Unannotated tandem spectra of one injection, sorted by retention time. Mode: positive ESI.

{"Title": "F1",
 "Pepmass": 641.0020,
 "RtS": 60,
 "masses": [640.9966,560.3623,163.1569,569.1588,392.9978,205.0637,332.9220,614.0562,414.1212,427.3816,540.0109,339.4006,436.9478,455.9818,469.3810,563.3666,337.1230,402.9842,494.2290,301.8994,524.0695,581.2469],
 "heights": [1.00,0.65,0.58,0.36,0.31,0.30,0.30,0.30,0.29,0.29,0.27,0.25,0.25,0.25,0.25,0.25,0.24,0.24,0.24,0.22,0.22,0.22]}

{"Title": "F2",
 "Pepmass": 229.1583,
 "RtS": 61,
 "masses": [229.1562,116.0748,86.1013,117.0783,159.0156,186.9582,195.9006,201.0095,217.1302,219.0179,181.9384,134.0167,187.1205,190.0490,204.9631,184.9136,207.0615,211.8617,205.0374,168.0699,182.1390,205.0172],
 "heights": [1.00,0.88,0.42,0.08,0.06,0.06,0.05,0.05,0.05,0.05,0.05,0.04,0.04,0.04,0.04,0.04,0.04,0.04,0.03,0.03,0.03,0.03]}

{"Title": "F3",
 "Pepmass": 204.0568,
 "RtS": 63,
 "masses": [188.0752,146.0632,144.0834,163.0070,159.0929,198.1391,118.0701,196.0082,115.0612,181.0138,185.0377,180.9498,199.0688,187.9918,155.0637,163.0330],
 "heights": [1.00,0.93,0.24,0.17,0.16,0.14,0.13,0.12,0.12,0.11,0.08,0.07,0.07,0.06,0.06,0.06]}

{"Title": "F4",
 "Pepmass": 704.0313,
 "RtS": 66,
 "masses": [644.0122,645.0162,374.0635,636.9912,643.9550,507.4769,454.8337,331.2107,444.0172,84.9139,476.5266,458.4101,644.7793,338.2097,399.1192,386.8476,701.7465,373.2250,631.9589,690.1805,140.9889,491.9312],
 "heights": [1.00,0.12,0.09,0.08,0.07,0.07,0.07,0.06,0.06,0.06,0.06,0.06,0.06,0.05,0.05,0.05,0.05,0.05,0.05,0.05,0.05,0.05]}

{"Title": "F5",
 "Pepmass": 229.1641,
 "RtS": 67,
 "masses": [116.0744,86.1013,163.9435,206.9933,113.0305,117.0780,184.1315,193.1243,206.9243,97.9739,150.0740,204.9677,97.1066,156.0293,97.9996,117.0415,177.9854,186.9560,84.9666,116.0087,204.9992],
 "heights": [1.00,0.47,0.16,0.11,0.11,0.10,0.10,0.09,0.08,0.08,0.08,0.08,0.08,0.07,0.07,0.07,0.07,0.06,0.06,0.06,0.05]}

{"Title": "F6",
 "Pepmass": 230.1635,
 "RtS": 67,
 "masses": [116.0745,86.1017,214.9722,144.0420,221.0096,177.0225,176.0469,165.0118,184.1181,226.9673,156.0718,130.0696,193.1494,84.9627,162.0259,188.9813,196.9415,197.9161,201.0467,225.2219,117.9657,197.0050],
 "heights": [1.00,0.64,0.06,0.06,0.05,0.05,0.04,0.04,0.04,0.04,0.04,0.04,0.04,0.03,0.03,0.03,0.03,0.03,0.03,0.03,0.03,0.03]}

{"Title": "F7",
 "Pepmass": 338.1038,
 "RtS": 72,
 "masses": [130.0681,331.2126,191.1850,315.9272,141.0207,233.0195,275.8723,328.1738,332.2146,296.9005,310.9465,321.2134,261.9424,297.0307],
 "heights": [1.00,0.76,0.54,0.52,0.48,0.43,0.41,0.39,0.39,0.37,0.37,0.35,0.30,0.30]}

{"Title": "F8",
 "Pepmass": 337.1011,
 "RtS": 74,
 "masses": [337.1057,331.2208,284.9601,130.0674,306.9833,311.1511,167.0543,212.0255,315.8539,306.9100,297.9281,225.0322,331.1456,335.1594,307.9500,310.9007,288.9874,302.1190,319.1957,235.0100,319.9124,335.2234],
 "heights": [1.00,0.10,0.05,0.05,0.04,0.04,0.04,0.04,0.04,0.03,0.03,0.03,0.03,0.03,0.03,0.03,0.02,0.02,0.02,0.02,0.02,0.02]}

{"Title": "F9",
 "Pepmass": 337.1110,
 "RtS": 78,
 "masses": [313.2024,321.2068,177.0133,216.8713,329.1923,198.8927,218.9399,249.0380,262.9449,314.2112,331.2207,152.9902,220.8836,299.1023,307.2694,196.9841,306.9340,99.9903],
 "heights": [1.00,0.57,0.56,0.44,0.44,0.43,0.41,0.41,0.39,0.37,0.37,0.35,0.35,0.35,0.35,0.31,0.31,0.30]}

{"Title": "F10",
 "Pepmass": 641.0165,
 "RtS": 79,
 "masses": [641.0163,602.0187,495.9002,548.7670,190.0888,572.8031,313.2082,499.5530,522.0020,393.9390,467.7043,590.4390,548.3252,319.1673,338.2079,385.9630,495.7366,556.1757,307.9084,413.1990,459.9774,479.0705],
 "heights": [1.00,0.81,0.66,0.63,0.52,0.51,0.48,0.46,0.42,0.40,0.40,0.40,0.37,0.34,0.34,0.34,0.34,0.34,0.33,0.33,0.33,0.33]}

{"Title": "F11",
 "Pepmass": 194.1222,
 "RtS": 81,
 "masses": [194.1198,135.0466,170.9762,179.1185,161.0610,79.0583,99.9914,188.9726,172.0085,160.9868,172.0342,176.9879],
 "heights": [1.00,0.11,0.09,0.09,0.08,0.07,0.07,0.06,0.05,0.05,0.05,0.04]}

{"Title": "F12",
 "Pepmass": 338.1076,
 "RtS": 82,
 "masses": [338.1105,193.9792,240.0000,144.9839,331.2253,306.1778,290.0591,248.0129,313.2021,163.0318,153.0561,273.9218,150.9427,313.9276,208.9873,278.2361,319.1964,331.1910,291.8262,297.0872,248.8788,268.9589],
 "heights": [1.00,0.40,0.35,0.32,0.32,0.28,0.27,0.26,0.26,0.25,0.23,0.22,0.21,0.21,0.20,0.18,0.18,0.18,0.17,0.17,0.16,0.16]}

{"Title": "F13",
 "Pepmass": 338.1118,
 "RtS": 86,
 "masses": [338.1157,292.0405,206.1205,157.0223,135.1206,323.0415,318.9341,119.0560,198.0276,294.0763,293.1434,212.1009,239.0238,292.9073,294.0103,314.2112,173.0019,188.0174],
 "heights": [1.00,0.94,0.83,0.67,0.56,0.48,0.46,0.44,0.44,0.43,0.39,0.37,0.37,0.37,0.37,0.37,0.31,0.30]}

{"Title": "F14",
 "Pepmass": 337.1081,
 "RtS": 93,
 "masses": [337.1050,206.1179,155.9747,299.3683,89.0816,273.9076,275.0439,295.9544,163.0437,321.9747,315.0935,205.0189,196.0838,237.9879,131.0790,260.0699,289.2366,314.0787,173.0145,315.1640,174.9037,284.9959],
 "heights": [1.00,0.08,0.08,0.08,0.07,0.07,0.06,0.06,0.06,0.06,0.06,0.06,0.05,0.05,0.05,0.05,0.05,0.05,0.04,0.04,0.04,0.04]}

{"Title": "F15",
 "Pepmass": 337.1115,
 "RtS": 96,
 "masses": [206.1246,245.0374,331.2097,221.9339,270.9672,331.2409,142.0377,213.9799,260.0587,295.2013,130.0650,314.3443,268.0391,302.1177,312.9294,314.1466,153.0256,278.1198,293.9821,328.9171,163.0398,203.0079],
 "heights": [1.00,0.81,0.81,0.74,0.74,0.72,0.70,0.70,0.60,0.60,0.56,0.56,0.53,0.53,0.53,0.53,0.49,0.49,0.49,0.49,0.47,0.47]}

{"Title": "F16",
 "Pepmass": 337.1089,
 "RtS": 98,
 "masses": [337.1062,295.1014,275.0223,303.2390,313.2191,189.0483,201.9277,320.2035,232.0214,294.0592,331.1760,335.0840,314.8768,328.9252,311.1874,205.1064,295.9977],
 "heights": [1.00,0.12,0.12,0.11,0.10,0.10,0.10,0.09,0.08,0.08,0.08,0.07,0.07,0.06,0.06,0.05,0.05]}

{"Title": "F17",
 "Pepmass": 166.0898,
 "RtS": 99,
 "masses": [84.9652,102.9764,143.9995,125.9902,162.0056,166.0867,120.9831,147.1206,123.0533,111.0275,93.0797,144.9702,143.9758,163.0399,120.0829,151.0295,90.9501,141.0040],
 "heights": [1.00,0.20,0.20,0.15,0.15,0.12,0.10,0.09,0.08,0.07,0.07,0.07,0.06,0.06,0.06,0.05,0.04,0.04]}

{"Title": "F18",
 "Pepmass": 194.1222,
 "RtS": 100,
 "masses": [194.1212,135.0491,192.1279,123.0237,99.9713,178.0298,170.0542,144.0267,74.9381,174.9774,107.0547,98.0023,179.0565,149.9693,153.9489,164.0532,170.9553],
 "heights": [1.00,0.15,0.10,0.10,0.09,0.09,0.09,0.08,0.08,0.07,0.07,0.07,0.07,0.06,0.06,0.05,0.05]}

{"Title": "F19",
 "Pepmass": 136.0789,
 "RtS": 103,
 "masses": [136.0801,133.0523,119.0752],
 "heights": [1.00,0.23,0.11]}

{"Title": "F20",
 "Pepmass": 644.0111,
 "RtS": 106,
 "masses": [644.0095,641.0057,421.9763,425.0358,375.9417,262.9950,559.5287,339.2238,603.5197,309.1079,513.0148,556.0901,566.4786,303.8846,562.3162,539.8433,163.0314,373.1252,500.5623,381.9619,541.9943,372.9884],
 "heights": [1.00,0.16,0.08,0.06,0.06,0.06,0.06,0.05,0.05,0.05,0.05,0.05,0.05,0.05,0.05,0.04,0.04,0.04,0.04,0.04,0.04,0.04]}

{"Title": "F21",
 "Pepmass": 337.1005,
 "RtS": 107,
 "masses": [317.1794,335.1829,235.1475,327.0639,176.9966,224.1278,270.9098,146.0627,253.1424,169.1217,145.1026,173.0199,187.2026,299.1677,149.9988,197.1301,195.1075,199.0974,209.1350,331.2171,171.1151,195.0732],
 "heights": [1.00,0.96,0.90,0.62,0.60,0.56,0.54,0.52,0.52,0.50,0.48,0.48,0.46,0.46,0.44,0.44,0.42,0.42,0.42,0.42,0.40,0.40]}

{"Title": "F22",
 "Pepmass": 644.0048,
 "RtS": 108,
 "masses": [644.0089,602.0212,391.0644,273.0019,600.7717,622.0789,386.9977,335.1968,455.9849,640.3555,346.9749,163.0395,261.0358,449.0343,436.0356,303.9145,319.1012,501.9881,331.9550,641.5088,270.9270,282.9171],
 "heights": [1.00,0.15,0.10,0.09,0.09,0.09,0.09,0.08,0.08,0.08,0.07,0.07,0.07,0.07,0.07,0.06,0.06,0.06,0.06,0.06,0.06,0.06]}

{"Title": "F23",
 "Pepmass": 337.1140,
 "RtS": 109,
 "masses": [331.2213,332.2198,245.0818,306.9929,209.9956,274.9123,149.0307,331.7881,312.0528,163.0421,197.0447,289.2321,324.0883,335.2099,232.0506,240.9514,315.1484],
 "heights": [1.00,0.80,0.78,0.78,0.63,0.59,0.57,0.54,0.50,0.48,0.48,0.43,0.43,0.37,0.35,0.35,0.35]}

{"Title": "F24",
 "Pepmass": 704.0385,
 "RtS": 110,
 "masses": [644.0069,602.0177,189.0112,427.9894,645.0289,84.9170,581.7021,400.9899,509.5967,573.3154,325.0750,558.6600,610.8215,641.0156,139.0489,575.5843,611.9996,219.0166,643.9382,318.2626,371.9579,440.8913],
 "heights": [1.00,0.14,0.13,0.10,0.10,0.09,0.09,0.09,0.09,0.09,0.09,0.09,0.09,0.09,0.08,0.08,0.08,0.08,0.08,0.08,0.08,0.08]}

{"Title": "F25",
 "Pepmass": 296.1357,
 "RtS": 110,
 "masses": [166.0898,120.0858,186.0948,296.1344,130.0543,278.1081,121.0874,84.0486,232.0974,167.0882,136.0799,85.0532,149.0623,131.0530,204.1095,85.1076,235.1120,109.1080,242.9748,231.1158,264.9678,289.9045],
 "heights": [1.00,0.53,0.14,0.12,0.11,0.10,0.08,0.07,0.06,0.05,0.04,0.04,0.03,0.03,0.03,0.03,0.03,0.03,0.03,0.02,0.02,0.02]}

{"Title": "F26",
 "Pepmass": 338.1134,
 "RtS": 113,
 "masses": [130.0705,120.0857,331.2187,234.0490,319.1445,220.0020,210.0583,116.9971,313.2067,198.9889,240.9967,288.9813,332.2230,332.9018,175.0868,270.9703,272.0035,329.2092,286.9796,323.2261,214.0121,330.9680],
 "heights": [1.00,0.49,0.48,0.44,0.41,0.37,0.36,0.33,0.29,0.28,0.28,0.28,0.28,0.28,0.27,0.27,0.27,0.25,0.24,0.24,0.23,0.23]}

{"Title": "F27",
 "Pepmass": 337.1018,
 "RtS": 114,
 "masses": [337.1054,177.0544,276.0031,307.1640,182.0219,276.9085,220.8847,267.8892,285.0996,193.1667,130.0421,268.9626,307.0867,149.0630,175.0089,229.9613,130.0666,174.0588,310.9146,147.0773,335.1208,193.0304],
 "heights": [1.00,0.11,0.11,0.10,0.10,0.10,0.09,0.09,0.09,0.07,0.07,0.07,0.07,0.06,0.06,0.06,0.06,0.06,0.06,0.05,0.05,0.05]}

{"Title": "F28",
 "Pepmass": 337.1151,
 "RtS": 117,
 "masses": [163.0439,305.0582,331.2150,225.9858,236.8880,326.8817,282.1724,211.0486,231.0320,112.9914,321.2287,74.9938,265.0562,315.0512,195.0201,212.7722,321.9638,135.0503,281.1755,326.9766,181.0513,335.2917],
 "heights": [1.00,0.80,0.77,0.66,0.59,0.52,0.50,0.47,0.47,0.45,0.45,0.44,0.42,0.42,0.41,0.41,0.41,0.33,0.31,0.31,0.30,0.28]}

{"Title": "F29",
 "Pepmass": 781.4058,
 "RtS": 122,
 "masses": [781.4066,187.1132,595.2938,644.0123,189.0661,355.1989,535.3082,622.0114,438.9948,290.9966,229.1209,427.2438,437.4800,489.0706,494.9633,674.8467,707.8112,443.4479,473.7000,482.1921,248.9792,303.9156],
 "heights": [1.00,0.43,0.20,0.15,0.15,0.14,0.14,0.13,0.13,0.12,0.12,0.11,0.11,0.11,0.10,0.10,0.10,0.10,0.10,0.09,0.09,0.09]}

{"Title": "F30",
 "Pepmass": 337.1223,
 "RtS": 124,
 "masses": [331.2133,307.9592,221.0375,272.1405,139.0414,266.9975,276.1230,86.0957,324.4044,218.0483,251.0598,261.0769,289.8734,333.2141,111.0437,190.0782,239.0860,165.0455,200.0345,313.8759,143.0714,203.0717],
 "heights": [1.00,0.50,0.43,0.39,0.36,0.36,0.34,0.31,0.31,0.30,0.30,0.30,0.30,0.30,0.29,0.29,0.29,0.27,0.27,0.27,0.26,0.26]}

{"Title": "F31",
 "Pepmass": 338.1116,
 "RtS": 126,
 "masses": [338.1098,331.2154,109.0351,118.0688,147.0508,302.0633,251.0206,333.0520,219.1041,243.0874,284.9460,148.9025,189.1120,255.1053,225.0517,305.8932,309.1133,291.0360],
 "heights": [1.00,0.71,0.67,0.60,0.56,0.54,0.52,0.52,0.50,0.50,0.50,0.44,0.40,0.40,0.35,0.35,0.35,0.33]}

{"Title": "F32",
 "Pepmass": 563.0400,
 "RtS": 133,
 "masses": [293.0152,294.0134,209.1571,295.0078,295.1250,163.0569,311.0247,227.1655,191.1459,156.0127,363.0176,377.1194,313.0249,167.1479,209.1208,264.1343,331.2211,300.9087,474.3183,109.0681,129.0641,254.2227],
 "heights": [1.00,0.16,0.16,0.10,0.08,0.08,0.08,0.07,0.06,0.06,0.05,0.05,0.05,0.04,0.04,0.04,0.04,0.04,0.03,0.03,0.03,0.03]}

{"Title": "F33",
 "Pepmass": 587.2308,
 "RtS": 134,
 "masses": [411.2030,587.2330,156.0163,412.2095,271.0331,413.2190,185.0204,191.1504,165.1738,169.0534,238.9933,524.1224,525.0311,247.0265,354.9738,480.9140,374.1425,395.1586,452.2371,460.1487,461.9944,123.1226],
 "heights": [1.00,0.77,0.23,0.21,0.18,0.12,0.11,0.11,0.10,0.10,0.10,0.10,0.10,0.09,0.09,0.09,0.09,0.09,0.09,0.09,0.09,0.08]}

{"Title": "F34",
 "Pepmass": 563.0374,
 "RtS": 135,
 "masses": [293.0146,295.0088,311.0307,294.0174,156.0138,271.0349,292.9769,334.0350,513.5867,342.9662,371.9570,333.9622,283.8941,424.0768,345.3199,206.0789,556.6141,147.0027,196.9518,491.7026,457.3050,344.1017],
 "heights": [1.00,0.18,0.17,0.16,0.14,0.08,0.07,0.07,0.06,0.06,0.06,0.05,0.05,0.05,0.05,0.05,0.05,0.05,0.05,0.05,0.05,0.04]}

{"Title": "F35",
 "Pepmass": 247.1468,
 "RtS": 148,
 "masses": [155.1198,247.1479,229.2033,146.0382,112.1150,84.0855,237.0910,209.0967,129.1429,203.0933,121.0285,119.0523,120.0625,195.0885,210.1042,239.1341,230.2068,147.0461,194.0711,219.2196,117.0757,178.0807],
 "heights": [1.00,0.97,0.54,0.40,0.40,0.39,0.31,0.30,0.28,0.22,0.22,0.21,0.21,0.19,0.19,0.19,0.13,0.13,0.12,0.12,0.11,0.11]}

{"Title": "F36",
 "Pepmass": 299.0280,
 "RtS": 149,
 "masses": [299.0298,184.0092,255.1207,109.1045,136.0430,233.0282,293.9579,251.0768,120.0871,286.8929,141.0698,237.0317,183.8042,233.0705,228.9057,245.0992,234.8326,148.0522,222.9409,276.1496,289.0565,297.1810],
 "heights": [1.00,0.39,0.11,0.08,0.08,0.07,0.07,0.07,0.07,0.06,0.06,0.06,0.06,0.06,0.06,0.06,0.05,0.05,0.05,0.05,0.05,0.05]}

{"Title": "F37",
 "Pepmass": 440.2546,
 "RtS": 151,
 "masses": [440.2495,206.1215,294.2199,277.1923,147.0481,223.1498,328.2259,298.1482,298.7496,300.9724,333.0655,423.2365,165.0687,209.1268,287.1134,321.2240,223.9971,254.9277,88.0457,114.0613,280.0822,372.1595],
 "heights": [1.00,0.77,0.48,0.34,0.31,0.28,0.11,0.10,0.09,0.08,0.08,0.07,0.07,0.07,0.07,0.07,0.06,0.06,0.06,0.06,0.06,0.06]}

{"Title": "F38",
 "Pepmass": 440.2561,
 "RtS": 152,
 "masses": [440.2500,206.1196,294.2229,147.0473,277.1907,295.2255,223.1448,423.2252,207.1268,140.0684,119.0570,278.1928,337.1997,279.1984,207.0297,369.1811,269.0552,357.1945,416.2594,395.0562,371.0706,433.1378],
 "heights": [1.00,0.95,0.58,0.53,0.39,0.23,0.22,0.19,0.16,0.15,0.15,0.11,0.11,0.11,0.10,0.09,0.09,0.08,0.08,0.08,0.08,0.08]}

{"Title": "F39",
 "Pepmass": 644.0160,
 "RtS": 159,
 "masses": [644.0113,380.2283,271.1551,301.1825,424.4614,641.7879,374.8382,500.0288,540.4540,331.0125,641.0007,455.0190,548.5142,420.0619,517.6093,257.0048,397.9861,416.7969,476.8679,579.2217,470.1105,532.4105],
 "heights": [1.00,0.14,0.11,0.11,0.11,0.10,0.10,0.10,0.10,0.10,0.10,0.09,0.09,0.09,0.09,0.09,0.09,0.09,0.09,0.09,0.08,0.08]}

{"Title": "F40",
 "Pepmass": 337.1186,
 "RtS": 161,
 "masses": [320.0580,256.0865,224.9772,307.1072,175.0605,292.8778,123.0614,294.9160,324.0904,311.0824,328.8181,213.0321,284.1930,176.1047,182.9749,194.9486,317.1279,223.0107,239.0199,331.9623,264.8721,173.0063],
 "heights": [1.00,0.76,0.71,0.69,0.67,0.62,0.58,0.58,0.53,0.51,0.51,0.49,0.49,0.47,0.47,0.47,0.47,0.44,0.44,0.44,0.42,0.38]}

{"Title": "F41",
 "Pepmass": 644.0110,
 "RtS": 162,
 "masses": [644.0156,588.7291,503.0878,641.5157,640.9984,383.3736,569.4313,433.9679,536.9659,501.5530,604.0418,222.0683,383.0780,425.0850,466.0856,228.9991,388.0504,199.0276,298.1227,303.0566,362.0517,529.4276],
 "heights": [1.00,0.10,0.09,0.09,0.08,0.08,0.08,0.07,0.07,0.06,0.06,0.06,0.06,0.06,0.06,0.06,0.06,0.06,0.06,0.06,0.06,0.06]}

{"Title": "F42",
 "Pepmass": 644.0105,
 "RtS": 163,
 "masses": [644.0125,640.9922,328.0064,611.1667,636.1913,586.8124,602.0272,641.2362,630.9887,555.6516,597.8945,374.0360,412.0557,454.5022,224.9869,262.9386,397.9709,146.0670,193.0998,335.1849,211.1465,296.0543],
 "heights": [1.00,0.15,0.11,0.10,0.10,0.10,0.09,0.09,0.09,0.08,0.08,0.08,0.08,0.08,0.07,0.07,0.07,0.07,0.07,0.07,0.06,0.06]}

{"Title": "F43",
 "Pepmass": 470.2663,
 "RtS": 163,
 "masses": [470.2701,324.2272,236.1282,294.2180,206.1198,253.1526,307.2085,137.0656,145.0356,416.0950,444.9710,147.0462,353.1700,133.0665,177.0536,407.3379,191.0352,199.1089,237.1330,245.1019,303.0461,309.1938],
 "heights": [1.00,0.22,0.18,0.18,0.16,0.14,0.14,0.11,0.10,0.08,0.08,0.07,0.07,0.06,0.06,0.06,0.06,0.06,0.06,0.06,0.06,0.06]}

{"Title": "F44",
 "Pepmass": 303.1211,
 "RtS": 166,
 "masses": [303.1206,158.1177,155.1315,123.0536,280.8986,255.1174,113.0649,177.0195,252.9961,162.9113,200.0233,239.0834,219.0984,193.1593,169.0272,239.1578,278.0794,235.0069,240.1066],
 "heights": [1.00,0.12,0.10,0.09,0.08,0.08,0.08,0.08,0.07,0.07,0.07,0.07,0.07,0.06,0.06,0.06,0.06,0.06,0.05]}

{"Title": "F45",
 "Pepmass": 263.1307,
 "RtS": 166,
 "masses": [165.0957,123.0853,166.0977,124.0903,245.1189,199.1196,87.0474,211.0018,109.0719,159.0902,167.0979,212.0843,181.0602,149.1043,247.1823,119.0912,143.0886,185.0364,255.0883,263.1288,185.1239,205.0859],
 "heights": [1.00,0.64,0.17,0.13,0.10,0.10,0.08,0.08,0.07,0.06,0.06,0.06,0.06,0.06,0.06,0.05,0.05,0.05,0.05,0.05,0.05,0.05]}

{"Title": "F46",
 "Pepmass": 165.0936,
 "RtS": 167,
 "masses": [123.0847,84.9643,165.0917,125.9949,102.9726,90.9543,132.9947,123.0614,103.9470,120.9816,143.1193,163.0558],
 "heights": [1.00,0.34,0.28,0.16,0.12,0.11,0.11,0.10,0.08,0.08,0.07,0.07]}

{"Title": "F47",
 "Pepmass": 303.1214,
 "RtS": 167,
 "masses": [303.1196,283.1460,290.0645,81.0783,171.1050,158.9256,212.9555,194.9564,113.0658,191.0477,279.0586,85.0222,125.0882,147.0849,189.0580,265.0795,268.2271,283.1958,294.8753,219.9705,227.0598,301.1149],
 "heights": [1.00,0.11,0.11,0.10,0.09,0.08,0.08,0.08,0.07,0.07,0.07,0.07,0.07,0.07,0.06,0.06,0.06,0.06,0.06,0.06,0.06,0.06]}

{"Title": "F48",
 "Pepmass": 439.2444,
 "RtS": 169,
 "masses": [147.0489,292.2007,204.1054,439.2455,275.1739,293.2105,221.1326,148.0497,119.0546,203.1213,127.0989,367.1912,273.1724,86.1029,381.1065,351.0712,213.1662,416.8853,399.0829,83.8772,174.9618,140.0806],
 "heights": [1.00,0.61,0.38,0.37,0.24,0.21,0.13,0.12,0.10,0.08,0.08,0.07,0.06,0.05,0.05,0.05,0.05,0.05,0.05,0.05,0.05,0.05]}

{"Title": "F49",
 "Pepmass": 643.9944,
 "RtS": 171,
 "masses": [622.0298,191.0601,641.0023,641.9070,527.6477,602.0510,467.1939,538.1405,475.5023,190.9740,582.0276,270.8409,293.0654,319.1971,618.1506,361.9225,273.0235,338.0619,382.8718,481.9248,483.6606,395.1839],
 "heights": [1.00,0.75,0.75,0.73,0.69,0.67,0.63,0.61,0.59,0.57,0.55,0.53,0.53,0.53,0.53,0.51,0.49,0.49,0.49,0.49,0.49,0.47]}

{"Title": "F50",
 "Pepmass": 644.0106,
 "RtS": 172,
 "masses": [644.0173,602.0251,237.0265,568.5582,411.1724,177.0559,525.9932,641.1641,495.5695,570.1193,283.0993,203.1115,246.0352,417.0568,469.3371,573.2327,419.1782,227.1235,264.0225,571.7039,605.3893,187.0571],
 "heights": [1.00,0.27,0.12,0.12,0.11,0.11,0.10,0.10,0.10,0.10,0.09,0.09,0.08,0.08,0.08,0.08,0.08,0.07,0.07,0.07,0.07,0.07]}

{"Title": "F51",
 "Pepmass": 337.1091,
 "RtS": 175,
 "masses": [337.1054,273.1813,213.7834,295.1977,211.0358,329.1738,220.9795,300.9985,83.0253,303.9547,306.1205,135.1102,164.0732,183.0932,273.0739,110.9748,310.0622,228.0403,335.0081,172.0437,229.9880,261.0301],
 "heights": [1.00,0.15,0.14,0.11,0.10,0.10,0.09,0.09,0.09,0.08,0.08,0.07,0.07,0.07,0.07,0.07,0.07,0.07,0.07,0.06,0.06,0.06]}

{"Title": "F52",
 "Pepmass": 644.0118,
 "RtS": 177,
 "masses": [644.0139,640.9908,276.8577,437.0841,602.0256,368.8787,493.4905,601.0283,385.0165,273.0337,349.0528,509.0222,384.2109,199.0071,205.0979,332.0857,341.0749,468.8182,521.1746,565.6362,622.0358,334.0459],
 "heights": [1.00,0.11,0.09,0.09,0.09,0.07,0.07,0.07,0.06,0.06,0.06,0.06,0.06,0.06,0.06,0.06,0.06,0.06,0.06,0.06,0.06,0.05]}

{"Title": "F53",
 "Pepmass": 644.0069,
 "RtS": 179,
 "masses": [644.0115,640.9996,459.6962,544.2584,318.9833,641.3240,229.1620,164.0436,202.0681,514.9418,641.2529,289.0739,289.2190,487.3561,556.1476,257.0746,450.1289,475.8709,542.4210,588.6066,598.2811,642.2491],
 "heights": [1.00,0.20,0.06,0.06,0.06,0.06,0.06,0.06,0.06,0.06,0.05,0.05,0.05,0.05,0.05,0.05,0.05,0.05,0.05,0.05,0.05,0.04]}

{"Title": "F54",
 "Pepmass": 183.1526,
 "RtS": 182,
 "masses": [156.1424,183.1519,159.9712,141.9655,100.0777,165.1312,134.0016,167.0258,113.9680,115.9865,143.0226,157.1428,181.0279,131.9753,156.0868,177.9755,161.0119,136.0626],
 "heights": [1.00,0.36,0.17,0.15,0.08,0.07,0.07,0.06,0.06,0.05,0.05,0.05,0.05,0.05,0.05,0.05,0.04,0.04]}

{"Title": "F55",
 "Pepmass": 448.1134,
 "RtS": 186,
 "masses": [250.1444,445.2321,446.2402,137.0623,267.1722,448.1132,138.0703,268.1683,312.9009,367.2079,315.0779,392.1059,274.9747,283.0579,345.0104,233.0818,429.6624,428.2196,180.0774,430.4564,179.0731,182.8826],
 "heights": [1.00,0.99,0.91,0.68,0.63,0.35,0.23,0.18,0.13,0.13,0.12,0.12,0.12,0.12,0.12,0.11,0.11,0.11,0.11,0.11,0.10,0.10]}

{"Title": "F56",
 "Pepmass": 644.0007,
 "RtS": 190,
 "masses": [644.0102,365.1226,368.1045,397.9969,508.2083,227.1056,250.9812,389.0563,615.9569,192.9668,395.9821,488.1671,640.0713,396.2330,285.0706,157.0532,229.1593,397.0102,147.0467,410.9407,565.7843,631.5035],
 "heights": [1.00,0.13,0.12,0.11,0.11,0.11,0.09,0.09,0.09,0.09,0.09,0.09,0.09,0.08,0.08,0.07,0.07,0.07,0.07,0.07,0.07,0.07]}

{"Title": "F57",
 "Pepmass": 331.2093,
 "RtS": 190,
 "masses": [331.2088,329.1828,149.0680,163.0418,95.0951,189.0103,289.9984,94.0708,143.0640,161.1056,80.9530,268.1495,299.3241,298.7202,96.0966,146.1006,180.1053,295.0791,231.0844,241.1027,315.0655,316.9735],
 "heights": [1.00,0.11,0.10,0.07,0.06,0.06,0.06,0.05,0.05,0.05,0.05,0.05,0.05,0.05,0.04,0.04,0.04,0.04,0.04,0.04,0.04,0.04]}

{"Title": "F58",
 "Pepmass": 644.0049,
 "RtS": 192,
 "masses": [644.0108,641.0037,641.4931,255.0114,246.9241,504.9600,570.4762,412.0829,443.9154,473.3175,479.3521,487.9478,512.1003,545.4498,368.1632,505.4826,325.1611,420.9742,439.4593,626.7362,156.9661,501.1890],
 "heights": [1.00,0.17,0.10,0.08,0.08,0.08,0.08,0.07,0.07,0.07,0.07,0.07,0.07,0.07,0.07,0.07,0.06,0.06,0.06,0.06,0.06,0.06]}

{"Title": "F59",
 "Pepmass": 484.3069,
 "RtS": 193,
 "masses": [484.3053,263.1389,262.1028,271.1397,445.1271,449.2658,450.2201,380.3784,426.0687,426.1155,403.1549,111.0735,430.1382,389.1671,135.1193,460.0667,471.1459,157.0831,425.8724,176.0707,430.1734,197.9846],
 "heights": [1.00,0.22,0.13,0.12,0.12,0.12,0.12,0.10,0.10,0.10,0.10,0.09,0.09,0.09,0.08,0.08,0.08,0.08,0.08,0.08,0.08,0.08]}

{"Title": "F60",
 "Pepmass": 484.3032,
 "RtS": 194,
 "masses": [484.2990,454.9725,220.1090,321.0143,438.2932,136.0806,156.0826,131.0108,147.0431,429.1511,187.0702,163.0203,395.6680,429.3199,441.1158,156.0621,279.1388,429.7377,149.0627,210.9946,127.0874,177.0621],
 "heights": [1.00,0.13,0.10,0.10,0.10,0.10,0.10,0.09,0.09,0.09,0.09,0.09,0.08,0.08,0.08,0.08,0.08,0.08,0.08,0.08,0.07,0.07]}

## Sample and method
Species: Homo sapiens
Mass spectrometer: impact
Study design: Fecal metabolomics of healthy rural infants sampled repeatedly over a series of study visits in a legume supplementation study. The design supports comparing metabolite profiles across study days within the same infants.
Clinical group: healthy
Time: day 18
Material: feces
Extract: ethanol-water (9:1)
Method: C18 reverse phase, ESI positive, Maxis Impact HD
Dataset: Malawi Legume Study
Repository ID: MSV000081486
